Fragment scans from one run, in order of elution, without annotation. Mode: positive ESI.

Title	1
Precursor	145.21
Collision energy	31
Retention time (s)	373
              m/e RelativeIntensity
-----------------------------------
            85.10               100
            86.09                 6
           101.07                 3
           103.12                 5
           127.08                43
$$$$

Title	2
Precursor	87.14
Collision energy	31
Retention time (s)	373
              m/e RelativeIntensity
-----------------------------------
            55.06               100
            57.12                10
            59.16                 3
            69.10                75
$$$$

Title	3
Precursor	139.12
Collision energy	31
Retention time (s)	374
              m/e RelativeIntensity
-----------------------------------
           107.05                63
           121.08               100
           125.07                11
           139.07                11
$$$$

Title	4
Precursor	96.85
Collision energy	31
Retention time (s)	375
              m/e RelativeIntensity
-----------------------------------
            55.06                18
            69.13               100
            70.23                17
            79.12                53
$$$$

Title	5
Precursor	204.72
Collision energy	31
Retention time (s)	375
              m/e RelativeIntensity
-----------------------------------
            60.21                 6
            84.15                 3
           126.05                 3
           129.16                 2
           145.12                 6
           148.97                 4
           154.27                 3
           158.11                 4
           159.12                 5
           160.24                 6
           161.07                51
           162.09                 3
           163.09                 2
           168.22                 4
           169.10                12
           170.05                25
           172.01                 9
           172.99                14
           173.96                 3
           174.97                 3
           176.08                 2
           177.02                 4
           179.04                13
           186.09                79
           187.08               100
           188.07                 4
           192.92                 2
$$$$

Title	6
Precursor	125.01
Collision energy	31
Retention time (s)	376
              m/e RelativeIntensity
-----------------------------------
            93.06                11
           107.01               100
           125.06                10
$$$$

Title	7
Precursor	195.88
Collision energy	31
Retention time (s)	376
              m/e RelativeIntensity
-----------------------------------
           163.96               100
$$$$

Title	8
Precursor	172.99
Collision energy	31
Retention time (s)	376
              m/e RelativeIntensity
-----------------------------------
           140.02                14
           140.97               100
$$$$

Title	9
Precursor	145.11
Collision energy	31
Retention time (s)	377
              m/e RelativeIntensity
-----------------------------------
            85.14                63
            86.18                 4
            99.05                19
           103.12                 3
           127.07               100
$$$$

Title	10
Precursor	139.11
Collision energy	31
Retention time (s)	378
              m/e RelativeIntensity
-----------------------------------
           107.05                57
           121.07               100
           125.01                11
           139.01                10
$$$$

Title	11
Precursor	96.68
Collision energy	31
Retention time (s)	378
              m/e RelativeIntensity
-----------------------------------
            55.27                13
            67.30                 3
            68.11                 9
            69.10               100
            79.16                55
$$$$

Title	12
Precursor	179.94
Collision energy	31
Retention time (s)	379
              m/e RelativeIntensity
-----------------------------------
           105.08                 9
           109.13                 2
           119.02                 4
           120.09                 4
           121.20                 2
           123.09                 3
           132.06                16
           133.07               100
           134.13                80
           135.10                26
           136.21                 3
           137.15                 6
           138.00                 5
           145.10                 3
           146.95                32
           147.97                11
           149.04                 7
           150.13                 9
           151.02                64
           152.12                42
           153.08                 4
           160.01                 2
           161.04                25
           162.08                22
           163.07                14
           164.13                 2
           164.96                 3
$$$$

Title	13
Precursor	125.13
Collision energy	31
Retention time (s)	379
              m/e RelativeIntensity
-----------------------------------
            93.05                 7
           107.07               100
           125.07                 6
$$$$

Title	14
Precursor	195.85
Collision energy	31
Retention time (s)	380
              m/e RelativeIntensity
-----------------------------------
           164.06               100
$$$$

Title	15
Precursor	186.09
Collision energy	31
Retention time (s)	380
              m/e RelativeIntensity
-----------------------------------
           110.11                39
           111.12                 3
           126.14                 6
           139.10                 4
           140.16                 5
           143.12                 2
           151.12                 3
           153.96               100
           157.13                 6
           158.09                 3
           167.10                32
           168.14                19
           169.03                17
           170.04                 6
           171.87                 4
$$$$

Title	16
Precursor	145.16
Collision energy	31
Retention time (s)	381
              m/e RelativeIntensity
-----------------------------------
            85.09                68
            86.13                 5
            99.08                18
           103.10                 3
           127.05               100
$$$$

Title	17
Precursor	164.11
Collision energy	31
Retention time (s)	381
              m/e RelativeIntensity
-----------------------------------
           107.18                 6
           118.03                23
           131.95               100
           133.94                61
           150.01                 5
$$$$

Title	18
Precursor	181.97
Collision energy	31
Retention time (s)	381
              m/e RelativeIntensity
-----------------------------------
           133.17                48
           134.15               100
           135.12                38
           136.11                 6
           149.01                79
           149.94                50
           153.12                 3
           154.15                 8
           162.04                 4
           163.08                 7
           164.10                 7
           167.15                 2
           167.86                 3
$$$$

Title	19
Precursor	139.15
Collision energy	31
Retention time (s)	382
              m/e RelativeIntensity
-----------------------------------
            83.09                 3
            93.15                 2
            95.21                 3
           107.08                45
           121.04               100
           124.97                 9
           139.08                 9
$$$$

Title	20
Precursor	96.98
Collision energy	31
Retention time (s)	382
              m/e RelativeIntensity
-----------------------------------
            55.03                23
            69.05               100
            70.14                 8
            79.13                38
            97.07                10
$$$$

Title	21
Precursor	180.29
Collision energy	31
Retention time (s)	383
              m/e RelativeIntensity
-----------------------------------
           132.11                 4
           133.17                65
           134.13               100
           135.10                18
           148.16                 3
           149.09                 2
           151.06                 5
           152.16                14
           161.01                 5
           162.05                14
           163.06                24
$$$$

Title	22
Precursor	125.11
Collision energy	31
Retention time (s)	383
              m/e RelativeIntensity
-----------------------------------
            93.04                 8
           107.02               100
           125.07                 7
$$$$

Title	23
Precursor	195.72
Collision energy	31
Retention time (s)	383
              m/e RelativeIntensity
-----------------------------------
           164.08               100
$$$$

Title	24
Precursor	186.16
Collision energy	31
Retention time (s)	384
              m/e RelativeIntensity
-----------------------------------
            71.07                 4
            95.02                 5
           110.12               100
           111.19                 9
           120.05                 4
           123.12                14
           125.21                 7
           126.17                11
           129.09                 3
           138.19                 5
           139.13                16
           140.15                15
           141.15                 9
           142.99                16
           144.12                 7
           149.12                 6
           150.13                 4
           151.10                10
           152.96                 9
           153.93                36
           155.07                 9
           157.08                19
           158.17                11
           159.09                 5
           167.06                86
           168.20                65
           169.07                77
           170.09                34
$$$$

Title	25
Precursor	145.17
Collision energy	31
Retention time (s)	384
              m/e RelativeIntensity
-----------------------------------
            85.10                55
            86.21                 3
            99.07                22
           103.17                 2
           127.04               100
$$$$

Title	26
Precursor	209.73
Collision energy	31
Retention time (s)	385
              m/e RelativeIntensity
-----------------------------------
           124.02                 2
           139.11                15
           149.10                 2
           150.20                 2
           153.08                 2
           162.98                21
           164.02                10
           166.10                 2
           167.05                20
           177.02                12
           177.91               100
           179.18                 4
           179.98                 5
           181.09                 5
           181.98                 7
           191.12                13
           192.07                10
$$$$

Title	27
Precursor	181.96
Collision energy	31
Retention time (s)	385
              m/e RelativeIntensity
-----------------------------------
           133.16                47
           134.15               100
           135.12                41
           136.19                 5
           148.97                74
           149.96                19
           153.07                 2
           154.07                 9
           162.06                 3
           163.12                 7
           164.09                 6
$$$$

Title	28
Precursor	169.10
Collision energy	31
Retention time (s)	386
              m/e RelativeIntensity
-----------------------------------
           107.11                 8
           109.15                 7
           122.09                 3
           123.19                19
           124.10                 3
           125.05                 5
           126.13                 4
           127.07                 2
           136.34                 5
           137.00                48
           140.12                 9
           141.11                47
           149.06                 3
           150.35                22
           151.09               100
           152.05                11
$$$$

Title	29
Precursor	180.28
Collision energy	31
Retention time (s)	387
              m/e RelativeIntensity
-----------------------------------
           132.13                 5
           133.17                69
           134.16               100
           135.14                19
           138.11                 2
           148.10                 2
           149.09                 3
           151.04                 6
           152.09                16
           153.17                 4
           161.00                 5
           162.11                13
           163.10                21
$$$$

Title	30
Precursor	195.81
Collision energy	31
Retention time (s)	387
              m/e RelativeIntensity
-----------------------------------
           163.94               100
$$$$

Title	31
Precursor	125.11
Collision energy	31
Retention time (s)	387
              m/e RelativeIntensity
-----------------------------------
            93.08                10
           107.03               100
           124.99                10
$$$$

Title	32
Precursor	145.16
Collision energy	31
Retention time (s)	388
              m/e RelativeIntensity
-----------------------------------
            85.10                49
            86.19                 3
            99.18                22
           103.17                 3
           127.03               100
$$$$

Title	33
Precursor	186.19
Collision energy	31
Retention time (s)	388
              m/e RelativeIntensity
-----------------------------------
            77.07                 4
            95.09                 6
           104.12                 6
           110.05                87
           111.11                13
           120.04                 8
           123.18                17
           125.25                 7
           126.21                 8
           138.13                 7
           139.15                13
           140.13                12
           141.10                13
           142.24                 4
           143.03                15
           143.95                 5
           149.12                 6
           151.11                12
           153.04                 7
           153.95                35
           155.01                10
           157.08                21
           158.11                11
           159.19                 5
           167.10                79
           168.23                58
           169.08               100
           170.04                58
$$$$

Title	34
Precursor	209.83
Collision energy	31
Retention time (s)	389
              m/e RelativeIntensity
-----------------------------------
           139.08                11
           163.04                14
           164.03                 6
           166.09                 2
           167.08                12
           177.24                10
           177.93               100
           180.02                 3
           181.09                 3
           182.15                 4
           191.08                 6
           192.11                 6
           195.79                 2
$$$$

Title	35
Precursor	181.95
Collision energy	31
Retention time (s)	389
              m/e RelativeIntensity
-----------------------------------
           133.16                48
           134.15               100
           135.13                40
           136.18                 5
           149.00                90
           149.97                15
           153.06                 4
           154.15                 9
           162.01                 4
           163.08                 8
           164.07                 7
$$$$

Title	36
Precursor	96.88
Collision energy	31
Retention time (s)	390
              m/e RelativeIntensity
-----------------------------------
            55.20                10
            69.15                33
            79.05               100
            93.33                 2
            97.06                 3
$$$$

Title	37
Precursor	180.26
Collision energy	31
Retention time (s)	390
              m/e RelativeIntensity
-----------------------------------
           132.32                 7
           133.14                65
           134.14               100
           135.11                22
           138.14                 2
           145.10                 3
           148.11                 2
           151.01                10
           152.16                18
           153.08                 4
           161.06                 6
           162.09                16
           163.00                33
$$$$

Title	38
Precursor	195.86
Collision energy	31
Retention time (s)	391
              m/e RelativeIntensity
-----------------------------------
           163.97               100
$$$$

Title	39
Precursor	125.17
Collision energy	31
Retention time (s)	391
              m/e RelativeIntensity
-----------------------------------
            93.04                12
           107.06               100
           124.99                10
$$$$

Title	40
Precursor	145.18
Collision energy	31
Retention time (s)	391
              m/e RelativeIntensity
-----------------------------------
            85.14                43
            86.16                 2
            99.10                24
           103.18                 2
           127.06               100
$$$$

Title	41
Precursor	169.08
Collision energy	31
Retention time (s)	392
              m/e RelativeIntensity
-----------------------------------
           107.05                 7
           109.18                 6
           122.15                 3
           123.11                19
           124.28                 3
           125.13                 3
           126.10                 3
           127.05                 2
           136.30                 5
           136.98                27
           140.16                 7
           141.14                48
           149.09                 3
           150.32                19
           151.11               100
           152.17                 8
$$$$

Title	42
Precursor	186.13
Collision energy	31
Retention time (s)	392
              m/e RelativeIntensity
-----------------------------------
            95.12                 4
           103.97                 7
           110.08               100
           111.12                11
           120.08                11
           123.22                14
           125.08                 4
           126.18                11
           127.14                 5
           138.21                 6
           139.17                17
           140.20                16
           141.06                 9
           142.17                 6
           143.04                15
           144.13                 5
           149.22                 5
           150.25                 5
           151.09                10
           153.25                14
           153.94                22
           155.11                 6
           157.08                21
           158.12                10
           167.08                98
           168.09                55
           168.99               100
           170.09                67
$$$$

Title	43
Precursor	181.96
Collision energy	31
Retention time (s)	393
              m/e RelativeIntensity
-----------------------------------
           133.15                46
           134.15               100
           135.13                39
           136.13                 5
           149.00                70
           149.98                11
           153.05                 4
           154.17                 8
           160.97                 2
           162.02                 4
           163.08                 7
           164.12                 7
$$$$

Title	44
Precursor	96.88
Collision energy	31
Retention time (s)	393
              m/e RelativeIntensity
-----------------------------------
            55.19                 7
            68.16                 3
            69.09                13
            79.07               100
            97.19                 6
$$$$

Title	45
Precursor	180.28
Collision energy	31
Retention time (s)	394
              m/e RelativeIntensity
-----------------------------------
           132.32                 5
           133.15                67
           134.13               100
           135.11                20
           138.08                 2
           147.96                 3
           149.01                 3
           151.04                 6
           152.09                19
           153.14                 4
           161.13                 5
           162.05                15
           163.06                41
$$$$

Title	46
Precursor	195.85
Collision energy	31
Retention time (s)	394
              m/e RelativeIntensity
-----------------------------------
           164.09               100
$$$$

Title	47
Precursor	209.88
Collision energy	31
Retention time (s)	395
              m/e RelativeIntensity
-----------------------------------
           139.07                 7
           163.02                10
           164.02                 6
           167.09                 7
           177.89               100
           179.95                 2
           181.24                 2
           182.03                 2
           191.16                 4
           192.08                 4
$$$$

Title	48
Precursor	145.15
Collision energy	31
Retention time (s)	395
              m/e RelativeIntensity
-----------------------------------
            85.10                52
            86.11                 3
            98.31                 3
            99.10                23
           103.10                 3
           127.02               100
$$$$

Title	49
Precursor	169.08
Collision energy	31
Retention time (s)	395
              m/e RelativeIntensity
-----------------------------------
           107.19                 6
           109.14                 6
           122.13                 2
           123.14                18
           124.32                 2
           125.14                 3
           126.16                 3
           127.12                 2
           133.21                 2
           137.07                22
           140.09                 6
           141.18                50
           148.95                 3
           150.22                14
           151.08               100
           152.12                 8
$$$$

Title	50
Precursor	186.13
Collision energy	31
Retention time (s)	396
              m/e RelativeIntensity
-----------------------------------
            77.14                 7
            95.01                10
           104.14                 9
           110.08                84
           111.17                 9
           120.03                 9
           123.23                18
           125.18                 4
           126.07                 8
           138.22                 6
           139.15                18
           140.25                17
           141.17                 7
           142.23                 5
           143.05                19
           144.08                 7
           149.10                 7
           149.98                 4
           151.02                16
           153.01                 9
           153.92                24
           155.06                 6
           157.16                21
           158.12                10
           167.06               100
           168.25                60
           169.06                83
           170.11                72
$$$$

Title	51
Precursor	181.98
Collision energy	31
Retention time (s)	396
              m/e RelativeIntensity
-----------------------------------
           133.16                51
           134.13               100
           135.13                44
           136.16                 5
           148.99                53
           149.99                11
           153.06                 3
           154.15                10
           161.02                 2
           162.08                 4
           163.08                 8
           164.08                 7
$$$$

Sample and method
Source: Rattus norvegicus
Instrument: Thermo Q Exactive Orbitrap
Sample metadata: material: brain tissue; method: positive mode, reversed phase C18-PFP; chromatography: Reversed phase; ACE Excel 2 C18-PFP (100 x 2.1mm, 2um)
Data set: Cocaine administration and withdrawal
